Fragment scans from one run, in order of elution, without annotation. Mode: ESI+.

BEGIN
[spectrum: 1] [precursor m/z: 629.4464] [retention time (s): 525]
mz,Rel. Int. %
97.0667,4
115.0767,12
311.1914,3
387.2413,3
445.2856,5
603.4138,5
619.4206,4
626.4205,100
626.9223,67
627.0656,7
627.4271,29
627.9271,10
END

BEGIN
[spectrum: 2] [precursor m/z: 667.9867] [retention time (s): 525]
mz,Rel. Int. %
117.0931,90
157.1264,78
175.1381,96
233.1808,64
365.1453,94
389.2653,54
390.2634,44
447.3030,100
505.3392,92
621.4344,41
664.4522,54
665.4405,92
665.5031,53
END

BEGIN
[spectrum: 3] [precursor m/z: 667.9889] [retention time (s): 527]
mz,Rel. Int. %
117.0915,100
157.1070,42
175.1374,61
177.1161,23
186.1290,36
215.1500,24
313.2068,39
325.1992,37
389.2564,43
447.2963,50
505.3409,34
561.3724,31
563.3933,33
621.4293,37
664.4816,45
665.4276,24
665.5019,43
END

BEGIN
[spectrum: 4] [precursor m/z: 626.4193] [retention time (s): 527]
mz,Rel. Int. %
393.9798,2
415.9810,2
455.9979,2
457.0047,3
477.0000,3
477.9958,2
479.0013,3
540.0211,3
541.0180,9
542.0230,1
559.0325,3
603.4178,3
622.0395,3
622.9109,2
623.0414,100
623.3802,2
624.0443,27
626.4208,38
END

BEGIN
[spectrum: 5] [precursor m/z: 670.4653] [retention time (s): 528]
mz,Rel. Int. %
99.0812,1
117.0919,1
157.1057,1
233.1815,1
331.2183,1
389.2603,1
407.2121,3
447.2990,2
505.3432,1
563.3890,1
621.4285,1
667.0835,1
667.4199,1
667.4616,1
667.5240,1
668.4210,1
668.5178,1
670.4671,100
END

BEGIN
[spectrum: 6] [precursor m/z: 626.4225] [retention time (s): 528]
mz,Rel. Int. %
394.9843,2
413.9786,1
457.0040,2
477.0002,1
477.9930,3
479.0013,3
540.0162,2
540.9689,1
541.0190,10
542.0233,3
559.0283,3
603.4188,2
603.9205,2
622.0411,4
623.0418,100
623.3904,3
624.0414,24
626.4197,28
END

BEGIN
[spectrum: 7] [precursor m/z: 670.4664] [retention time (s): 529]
mz,Rel. Int. %
117.0919,1
175.1328,1
186.1281,1
278.9966,1
313.2057,1
389.2607,1
407.2134,3
408.2210,1
447.3018,1
505.3427,1
543.2429,1
563.3898,1
667.4221,2
667.5299,1
668.4107,1
668.5021,1
670.4661,100
END

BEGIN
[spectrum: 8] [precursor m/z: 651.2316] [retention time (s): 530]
mz,Rel. Int. %
87.0443,9
99.0815,10
101.0985,3
108.0877,12
115.0750,7
117.0918,15
137.1070,3
157.1258,9
175.1349,11
232.9883,3
233.1825,5
278.9951,19
309.2372,3
337.1112,100
338.1138,26
409.1302,5
648.4346,9
649.4385,7
END

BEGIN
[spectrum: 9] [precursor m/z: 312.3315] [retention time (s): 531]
mz,Rel. Int. %
88.0759,7
105.0353,14
149.0611,41
310.3145,3
312.3323,100
END

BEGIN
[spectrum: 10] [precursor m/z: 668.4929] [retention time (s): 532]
mz,Rel. Int. %
116.0792,30
157.1304,31
186.1263,50
215.0214,34
271.0896,28
325.2035,47
365.1420,44
387.2467,40
407.2039,37
445.2808,31
447.3005,46
459.3338,54
460.3323,44
503.3194,33
505.3438,32
665.4962,34
666.4519,32
666.7547,100
END

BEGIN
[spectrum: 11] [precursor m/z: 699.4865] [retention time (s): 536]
mz,Rel. Int. %
117.0930,3
157.1066,1
157.1275,2
175.1375,2
233.1812,1
311.3017,1
331.2159,1
389.2530,1
447.2984,2
505.3369,2
563.3894,1
697.4750,1
697.5298,1
699.4854,100
END

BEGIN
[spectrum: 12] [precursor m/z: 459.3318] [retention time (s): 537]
mz,Rel. Int. %
177.1626,4
243.2169,8
301.2242,4
411.3723,5
412.3721,5
439.3630,8
457.3272,9
459.3303,100
END

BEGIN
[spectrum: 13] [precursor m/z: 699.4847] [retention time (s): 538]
mz,Rel. Int. %
117.0924,2
157.1131,1
175.1362,1
233.1782,1
313.2008,1
337.1119,1
349.1852,1
389.2532,1
390.2599,1
447.2993,1
448.2965,1
505.3419,2
563.3887,1
621.4284,1
679.4641,1
697.4681,1
697.5330,1
699.4845,100
END

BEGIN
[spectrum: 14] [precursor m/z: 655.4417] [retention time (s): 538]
mz,Rel. Int. %
115.0759,6
177.1177,2
282.2807,2
305.1633,2
337.1114,13
338.1131,14
339.1175,3
387.2378,2
389.2619,2
445.2866,2
561.3672,2
563.3802,2
632.4404,3
632.9410,5
652.4152,3
655.4391,100
END

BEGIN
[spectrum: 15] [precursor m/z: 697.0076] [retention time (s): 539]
mz,Rel. Int. %
115.0764,32
117.0901,100
175.1353,76
186.1279,76
311.3001,40
313.2010,42
331.2139,29
371.2528,28
389.2525,59
447.3006,74
505.3435,79
506.3419,28
563.3842,65
564.3922,30
621.4314,74
679.4630,51
693.4869,35
695.4678,47
END

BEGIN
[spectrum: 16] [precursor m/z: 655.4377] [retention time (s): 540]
mz,Rel. Int. %
87.0456,3
115.0759,2
133.0888,2
329.1988,3
337.1104,12
338.1133,16
339.1152,3
387.2380,2
447.3008,2
619.4090,2
632.4357,4
632.9444,3
633.9299,2
652.4218,3
653.4406,3
655.4417,100
END

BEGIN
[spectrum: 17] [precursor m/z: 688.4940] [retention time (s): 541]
mz,Rel. Int. %
115.0781,27
117.0921,86
157.1055,31
157.1252,24
175.1354,68
186.1264,25
233.1780,23
313.2018,34
331.2143,31
389.2569,86
445.2812,21
447.3001,100
505.3411,72
506.3434,22
563.3841,63
564.3882,21
621.4282,44
679.4669,55
END

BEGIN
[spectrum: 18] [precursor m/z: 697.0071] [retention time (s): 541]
mz,Rel. Int. %
117.0939,80
157.1064,43
175.1380,38
186.1274,42
233.1851,31
331.2143,32
384.3305,72
389.2556,43
401.3625,42
429.2963,33
447.2985,100
505.3451,86
563.3902,68
621.4184,47
665.6004,30
679.4709,73
693.4578,54
695.4735,38
END

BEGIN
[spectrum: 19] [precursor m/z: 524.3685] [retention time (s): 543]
mz,Rel. Int. %
270.3220,3
521.3203,4
522.6045,66
524.3681,100
END

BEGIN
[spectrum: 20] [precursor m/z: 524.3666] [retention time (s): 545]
mz,Rel. Int. %
173.0845,3
522.6036,63
524.3678,100
END

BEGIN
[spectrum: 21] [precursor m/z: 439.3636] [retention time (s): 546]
mz,Rel. Int. %
109.1019,6
121.1002,6
149.0982,6
163.1173,5
177.0949,5
205.1607,5
215.1814,4
233.1607,8
233.1969,9
301.2162,5
439.3627,100
END

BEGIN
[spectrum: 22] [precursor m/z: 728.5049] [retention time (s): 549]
mz,Rel. Int. %
117.0919,2
157.1065,1
175.1351,2
186.1286,1
331.2141,1
389.2522,2
447.2998,1
505.3409,2
563.3896,1
621.4231,2
724.9771,3
725.4991,6
725.8404,6
725.9824,1
726.1740,5
726.4506,1
726.5060,2
728.5049,100
END

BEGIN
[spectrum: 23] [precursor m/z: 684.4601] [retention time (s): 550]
mz,Rel. Int. %
115.0767,5
295.0141,3
364.3615,1
366.1367,1
381.3885,11
382.3909,3
387.2418,2
389.2620,2
447.2981,1
563.3833,2
645.6414,11
646.6373,5
661.4557,5
661.9600,3
680.9518,5
681.4534,5
681.9498,2
684.4628,100
END

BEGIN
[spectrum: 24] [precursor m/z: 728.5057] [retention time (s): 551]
mz,Rel. Int. %
117.0943,2
157.1055,1
157.1243,1
175.1353,1
186.1270,1
389.2583,1
447.3006,2
505.3446,2
563.3895,1
564.3840,1
621.4260,2
679.4659,1
724.9768,1
725.5011,3
725.8416,4
726.1730,3
726.5103,1
728.5046,100
END

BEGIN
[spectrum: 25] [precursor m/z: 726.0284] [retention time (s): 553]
mz,Rel. Int. %
117.0925,35
157.1047,31
175.1357,33
186.1304,27
331.2156,29
337.1099,100
389.2543,46
447.3006,60
505.3409,61
506.3497,23
563.3814,51
621.4212,33
622.4308,19
679.4698,46
723.4020,76
723.6080,18
724.4045,24
724.4769,54
END

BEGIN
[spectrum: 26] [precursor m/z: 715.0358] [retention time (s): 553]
mz,Rel. Int. %
115.0764,44
117.0923,76
157.1068,26
157.1237,35
175.1353,74
186.1258,25
233.1784,32
313.2022,42
331.2134,36
371.2442,33
389.2571,86
447.2983,99
448.3035,27
505.3415,100
506.3493,24
563.3851,63
621.4273,77
679.4708,53
END

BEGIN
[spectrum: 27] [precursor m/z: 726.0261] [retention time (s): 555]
mz,Rel. Int. %
115.0772,30
117.0935,62
175.1376,29
186.1261,36
244.1700,24
337.1092,100
389.2572,43
447.3004,46
448.2995,25
505.3380,54
506.3344,22
563.3809,33
621.4185,34
679.4655,27
723.4069,41
723.6109,27
724.4181,32
724.4726,48
END

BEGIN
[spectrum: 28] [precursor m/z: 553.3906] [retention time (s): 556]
mz,Rel. Int. %
173.1527,1
277.2214,1
550.6345,11
551.6334,3
553.3886,100
END

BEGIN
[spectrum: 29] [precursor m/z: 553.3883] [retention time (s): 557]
mz,Rel. Int. %
115.1129,1
550.6362,6
551.3674,1
551.6390,3
553.3885,100
END

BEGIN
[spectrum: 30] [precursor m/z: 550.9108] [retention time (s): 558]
mz,Rel. Int. %
337.0991,100
548.3493,92
END

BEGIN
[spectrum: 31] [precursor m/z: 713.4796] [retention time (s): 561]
mz,Rel. Int. %
87.0455,3
108.0877,4
115.0779,5
117.0898,4
137.1070,3
175.1342,4
387.2423,2
389.2570,2
445.2830,3
447.2995,4
505.3399,4
563.3871,2
621.4243,3
679.4743,2
690.4783,4
690.9861,3
711.4305,3
713.4809,100
END

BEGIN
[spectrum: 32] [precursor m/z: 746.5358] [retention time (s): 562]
mz,Rel. Int. %
99.0808,25
115.0745,25
117.0926,92
157.1066,29
175.1362,68
186.1260,35
233.1780,46
313.2040,33
331.2142,48
389.2573,86
447.2995,100
505.3393,92
506.3442,27
563.3844,75
621.4272,69
622.4287,30
679.4684,55
737.5089,49
END

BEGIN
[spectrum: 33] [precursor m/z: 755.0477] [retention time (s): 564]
mz,Rel. Int. %
115.0770,33
117.0926,80
157.1056,29
157.1236,26
175.1345,80
186.1257,51
233.1767,42
331.2122,38
371.2433,29
389.2556,100
447.2995,82
505.3388,72
506.3397,30
563.3841,67
564.3857,28
621.4241,60
679.4711,62
737.5096,47
END

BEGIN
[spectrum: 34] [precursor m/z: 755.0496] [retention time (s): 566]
mz,Rel. Int. %
99.0830,37
115.0767,48
117.0906,65
157.1060,48
175.1330,55
186.1274,44
215.1490,33
233.1796,34
313.2015,39
389.2543,64
447.2973,100
505.3447,94
506.3422,35
563.3841,73
621.4242,84
622.4201,38
679.4577,55
737.5079,45
END

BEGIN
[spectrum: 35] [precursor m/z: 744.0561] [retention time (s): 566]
mz,Rel. Int. %
115.0757,60
117.0919,65
157.1066,32
157.1247,33
175.1350,51
233.1768,29
331.2128,28
387.2405,37
389.2565,75
447.2988,100
503.3242,33
505.3403,71
561.3663,29
563.3826,52
621.4258,67
679.4669,51
737.5107,37
742.5038,32
END

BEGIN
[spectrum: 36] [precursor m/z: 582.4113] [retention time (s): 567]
mz,Rel. Int. %
558.0136,1
579.3246,1
579.3582,2
580.3639,1
582.4086,100
END

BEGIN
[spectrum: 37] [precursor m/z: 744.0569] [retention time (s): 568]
mz,Rel. Int. %
115.0769,35
117.0915,31
157.1066,12
175.1359,23
233.1784,15
311.1891,11
387.2386,22
389.2556,29
445.2816,18
447.2994,40
503.3276,19
505.3394,35
561.3663,15
563.3842,30
621.4222,27
679.4694,20
737.5096,19
742.5029,100
END

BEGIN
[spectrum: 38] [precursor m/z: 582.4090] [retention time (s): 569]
mz,Rel. Int. %
173.1552,1
558.0215,1
579.3541,2
580.3550,1
580.4547,1
582.4085,100
END

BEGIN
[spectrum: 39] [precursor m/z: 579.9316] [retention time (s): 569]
mz,Rel. Int. %
115.1112,90
173.1560,100
577.4210,69
END

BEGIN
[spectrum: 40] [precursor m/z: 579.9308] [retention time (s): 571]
mz,Rel. Int. %
115.1141,100
337.1048,87
576.4275,85
END

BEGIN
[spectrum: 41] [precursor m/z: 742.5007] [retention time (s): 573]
mz,Rel. Int. %
87.0441,2
115.0776,5
117.0916,2
157.1241,2
175.1346,3
331.2132,2
387.2411,3
389.2566,3
417.2585,2
445.2821,3
447.3029,2
563.3809,3
621.4180,3
679.4695,2
719.5016,3
719.9968,2
737.5126,2
742.5004,100
END

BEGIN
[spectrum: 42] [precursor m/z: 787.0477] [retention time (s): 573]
mz,Rel. Int. %
117.0913,1
157.1027,1
157.1257,1
175.1373,2
186.1258,2
215.1494,1
233.1802,1
244.1689,1
331.2237,1
389.2593,2
447.2979,3
505.3420,3
563.3801,2
621.4249,2
679.4651,2
737.5090,1
785.5363,6
787.0474,100
END

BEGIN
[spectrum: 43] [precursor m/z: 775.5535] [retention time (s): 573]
mz,Rel. Int. %
99.0804,25
115.0754,26
117.0917,94
157.1056,26
157.1237,31
175.1349,43
186.1274,35
233.1783,36
313.2017,24
331.2119,36
389.2552,79
447.2987,100
505.3409,90
563.3829,83
564.3851,23
621.4253,53
679.4700,51
737.5060,44
END

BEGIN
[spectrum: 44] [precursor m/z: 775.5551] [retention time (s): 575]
mz,Rel. Int. %
115.0766,25
117.0911,84
157.1057,36
157.1226,37
175.1343,54
186.1264,39
233.1769,38
313.2016,26
331.2132,32
389.2559,80
447.2986,100
448.3005,26
505.3404,80
563.3829,75
621.4247,69
679.4653,67
680.4733,27
737.5078,40
END

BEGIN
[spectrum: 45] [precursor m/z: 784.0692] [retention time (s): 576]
mz,Rel. Int. %
115.0737,22
117.0913,100
157.1058,26
157.1230,33
175.1353,58
186.1266,35
215.1483,35
233.1743,28
244.1658,26
389.2548,82
447.2985,71
505.3429,91
563.3832,84
564.3908,28
621.4225,61
679.4653,79
737.5106,34
738.5112,22
END

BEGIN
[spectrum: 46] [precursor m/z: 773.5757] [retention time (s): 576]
mz,Rel. Int. %
115.0754,41
117.0920,81
157.1051,39
157.1226,38
175.1351,50
186.1263,33
233.1759,36
331.2120,37
389.2563,90
447.2966,100
448.3029,33
505.3399,98
506.3408,30
563.3807,76
621.4232,72
622.4282,29
679.4669,61
737.5095,59
END

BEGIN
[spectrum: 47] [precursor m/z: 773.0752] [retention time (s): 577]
mz,Rel. Int. %
115.0763,51
117.0920,85
157.1054,41
157.1231,33
175.1348,73
186.1268,33
233.1781,35
313.2025,29
331.2137,34
389.2556,100
445.2827,41
447.2961,98
505.3394,99
561.3637,29
563.3826,81
621.4270,81
679.4635,72
737.5098,58
END

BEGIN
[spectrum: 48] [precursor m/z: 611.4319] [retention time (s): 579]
mz,Rel. Int. %
173.1578,1
423.3705,7
424.3679,3
425.3707,1
609.3649,1
609.4420,1
611.4290,100
END

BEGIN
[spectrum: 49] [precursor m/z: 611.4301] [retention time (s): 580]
mz,Rel. Int. %
173.1568,1
423.3679,2
424.3712,1
609.3560,1
611.4301,100
END

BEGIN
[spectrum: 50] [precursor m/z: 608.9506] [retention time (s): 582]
mz,Rel. Int. %
115.1125,51
173.1567,100
423.3662,72
END

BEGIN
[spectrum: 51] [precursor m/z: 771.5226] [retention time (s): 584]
mz,Rel. Int. %
115.0769,6
117.0913,9
157.1059,5
157.1242,5
175.1375,7
186.1259,4
311.1864,5
387.2357,5
389.2563,16
447.3006,10
503.3291,5
505.3422,8
563.3849,6
619.4116,4
621.4213,6
679.4650,8
737.5099,4
771.5215,100
END

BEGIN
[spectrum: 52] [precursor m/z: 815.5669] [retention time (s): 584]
mz,Rel. Int. %
115.0778,1
117.0932,2
157.1074,1
157.1219,1
175.1324,2
186.1273,2
233.1762,1
331.2153,1
389.2576,3
447.3008,2
505.3477,2
563.3809,3
564.3870,1
621.4203,2
679.4655,1
680.4678,1
737.5062,2
815.5654,100
END

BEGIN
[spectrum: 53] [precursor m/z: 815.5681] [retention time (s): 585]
mz,Rel. Int. %
117.0914,1
157.1080,1
175.1346,1
186.1253,2
233.1800,1
331.2138,1
337.1056,1
389.2565,2
447.3001,2
505.3395,2
506.3349,1
563.3782,2
621.4239,2
679.4677,2
680.4725,1
737.5070,2
738.5111,1
815.5662,100
END

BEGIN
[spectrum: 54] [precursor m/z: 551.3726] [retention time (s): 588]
mz,Rel. Int. %
174.0773,3
175.0716,3
183.0823,4
203.0997,6
204.0960,5
209.0355,4
233.1140,6
247.0469,4
251.0568,3
282.2848,3
447.2969,3
494.0061,3
505.3352,3
551.3733,100
END

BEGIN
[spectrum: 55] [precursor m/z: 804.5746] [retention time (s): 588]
mz,Rel. Int. %
99.0805,28
115.0764,44
117.0920,84
157.1037,33
157.1224,35
175.1349,73
186.1266,36
233.1778,35
389.2553,81
447.2976,100
448.3021,30
505.3393,95
563.3824,71
621.4239,71
679.4650,59
680.4661,27
737.5076,52
795.5521,35
END

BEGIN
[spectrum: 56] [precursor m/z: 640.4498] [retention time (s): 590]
mz,Rel. Int. %
117.0931,1
637.4070,1
640.4505,100
END

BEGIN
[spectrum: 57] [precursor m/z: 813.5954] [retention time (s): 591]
mz,Rel. Int. %
117.0926,60
157.1034,54
157.1257,40
175.1364,52
186.1272,49
215.1493,42
233.1775,41
244.1717,38
389.2554,49
390.2581,34
447.2990,98
505.3351,79
563.3872,90
564.3856,40
621.4203,100
679.4683,89
737.5096,95
795.5491,49
END

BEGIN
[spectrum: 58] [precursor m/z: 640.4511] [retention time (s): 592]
mz,Rel. Int. %
117.0925,1
173.1559,1
325.2047,1
337.1042,1
637.4034,1
640.4495,100
END

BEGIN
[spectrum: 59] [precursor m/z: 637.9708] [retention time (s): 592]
mz,Rel. Int. %
115.1150,45
173.1559,100
325.1985,60
END

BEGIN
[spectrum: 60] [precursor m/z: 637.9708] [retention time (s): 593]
mz,Rel. Int. %
115.1126,24
117.0918,39
173.1562,100
325.2015,39
337.1034,28
429.2906,25
635.4784,24
END

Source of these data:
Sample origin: Homo sapiens
MS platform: maXis
Study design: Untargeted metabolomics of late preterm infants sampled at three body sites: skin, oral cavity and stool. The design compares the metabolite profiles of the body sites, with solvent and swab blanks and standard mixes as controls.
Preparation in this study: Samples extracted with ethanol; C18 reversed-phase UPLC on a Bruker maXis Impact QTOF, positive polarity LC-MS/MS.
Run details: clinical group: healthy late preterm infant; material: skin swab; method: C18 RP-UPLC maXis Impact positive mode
